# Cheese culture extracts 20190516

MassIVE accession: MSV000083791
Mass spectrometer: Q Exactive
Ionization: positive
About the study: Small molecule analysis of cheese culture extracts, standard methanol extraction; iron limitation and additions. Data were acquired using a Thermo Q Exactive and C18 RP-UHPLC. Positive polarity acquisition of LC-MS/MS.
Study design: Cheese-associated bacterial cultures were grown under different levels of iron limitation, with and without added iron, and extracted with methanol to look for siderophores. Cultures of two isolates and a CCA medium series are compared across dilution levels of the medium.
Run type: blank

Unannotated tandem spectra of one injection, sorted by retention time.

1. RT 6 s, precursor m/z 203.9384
over 50% | 203.9384
10 to 50% | 84.9599,185.9282
up to 10% | 52.0726,132.0805,180.8886

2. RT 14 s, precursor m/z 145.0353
over 50% | 122.0193
10 to 50% | 84.9599,128.0193
up to 10% | 59.9409,97.0079,100.0244,102.9703,105.0035,117.9699,118.0349,121.9665,132.9570,133.9648,145.0353

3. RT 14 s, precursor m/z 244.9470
over 50% | 221.9311
10 to 50% | 221.9055,239.9425
up to 10% | 71.0722,97.9555,134.9323,209.9303,216.1591,220.9819,244.9482

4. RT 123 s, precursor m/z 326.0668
over 50% | 326.0671
10 to 50% | 58.0656,167.9940,221.0964,249.0910,267.1016
up to 10% | 101.0013,148.0215,193.1013,237.1538,297.7513

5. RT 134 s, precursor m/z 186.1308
over 50% | 79.0212,93.0367,163.1149
10 to 50% | 55.9349,61.0108,75.0264,81.0006,95.0159,107.0522,145.1040,181.1256
up to 10% | 163.9404,181.9500,186.1300

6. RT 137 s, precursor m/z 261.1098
over 50% | 261.1097
10 to 50% | 84.9600,149.0235,237.9087
up to 10% | 71.9025,116.0703,256.8813

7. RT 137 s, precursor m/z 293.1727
over 50% | 293.1729
10 to 50% | 123.0807,177.0893,205.1566,226.8949,233.1148,275.1631
up to 10% | 81.0701,95.0856,99.0441,121.0630,163.0730,205.0833,271.1220

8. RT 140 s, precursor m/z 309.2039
over 50% | 309.2032
10 to 50% | 287.0936,291.1938
up to 10% | 57.0704,83.0854,88.0229,95.0162,109.1013,111.0443,123.0812,199.1477,225.2726,291.0685,294.0625

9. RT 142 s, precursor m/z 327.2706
over 50% | 95.0160
10 to 50% | 77.0056,163.0330,239.1087,327.2711
up to 10% | 81.0700,95.0859,96.0151,97.1012,113.0262,118.0316,164.0406,207.1021,275.1648

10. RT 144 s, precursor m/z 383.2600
over 50% | 383.2600
10 to 50% | 67.0547,109.1012
up to 10% | 123.0412,356.0059

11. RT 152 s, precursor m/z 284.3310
over 50% | 243.1358
10 to 50% | 186.2216,244.1391,284.3314
up to 10% | 57.0704,95.0854

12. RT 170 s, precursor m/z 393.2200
over 50% | 329.1777,347.1883
10 to 50% | 307.1355,309.1505,311.1661,327.1620,330.1816
up to 10% | 149.0241,308.1399,325.1476,328.1648,348.1913,352.1945,365.1997

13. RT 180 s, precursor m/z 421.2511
over 50% | 357.2082
10 to 50% | 335.1669,337.1829,339.1976,355.1923,375.2188
up to 10% | 137.1220,158.1550,338.1842,353.1788,358.2123,380.2290

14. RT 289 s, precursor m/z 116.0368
over 50% | 75.0107
10 to 50% | 77.0137,90.0105
up to 10% | 74.0607,78.0109

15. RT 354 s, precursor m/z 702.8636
over 50% | 90.9766,158.9644,226.9515
10 to 50% | 362.9293
up to 10% | 66.0555,91.8664,253.1811,276.0062,323.2850,369.8785,378.0752

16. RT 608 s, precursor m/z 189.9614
over 50% | 149.0236,166.9438,184.9565
10 to 50% | 107.9061,113.9635,143.9276,166.9875,186.9353,189.9601
up to 10% | 65.0470,125.9169,141.8587,148.9332,148.9771

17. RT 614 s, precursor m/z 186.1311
over 50% | 55.9350,79.0212,93.0368,163.1150,181.9509
10 to 50% | 61.0111,90.9482,95.0160,105.9345,122.9694,123.9455,128.9513,146.9618,163.9406

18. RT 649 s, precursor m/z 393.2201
over 50% | 329.1779,347.1879
10 to 50% | 307.1361,309.1519,311.1679,327.1630,330.1811,352.1954
up to 10% | 149.0237,310.1546,325.1448,348.1928,365.2018,370.2036

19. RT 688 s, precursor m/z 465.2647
over 50% | 465.2643
10 to 50% | 95.0492,106.0650,134.0712,210.1031,211.1107
up to 10% | 100.9573,105.0453,109.0645,114.0107,144.1750

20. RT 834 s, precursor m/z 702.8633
over 50% | 158.9642,226.9516
10 to 50% | 90.9767,362.9261
up to 10% | 91.8668,148.0868,294.9405,430.9155,529.4669

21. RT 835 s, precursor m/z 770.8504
over 50% | 90.9767,158.9636,226.9517
up to 10% | 51.0035,101.9948,249.0754,330.1300,362.9288,663.0134

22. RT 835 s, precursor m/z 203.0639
over 50% | 113.9637,131.9743
10 to 50% | 72.9374,154.9902
up to 10% | 90.9476,112.9668,130.9772

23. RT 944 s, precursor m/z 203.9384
over 50% | 203.9386
10 to 50% | 84.9600,185.9281
up to 10% | 51.5480,52.4334,64.7961,65.6192,76.6110,89.7600,146.5201
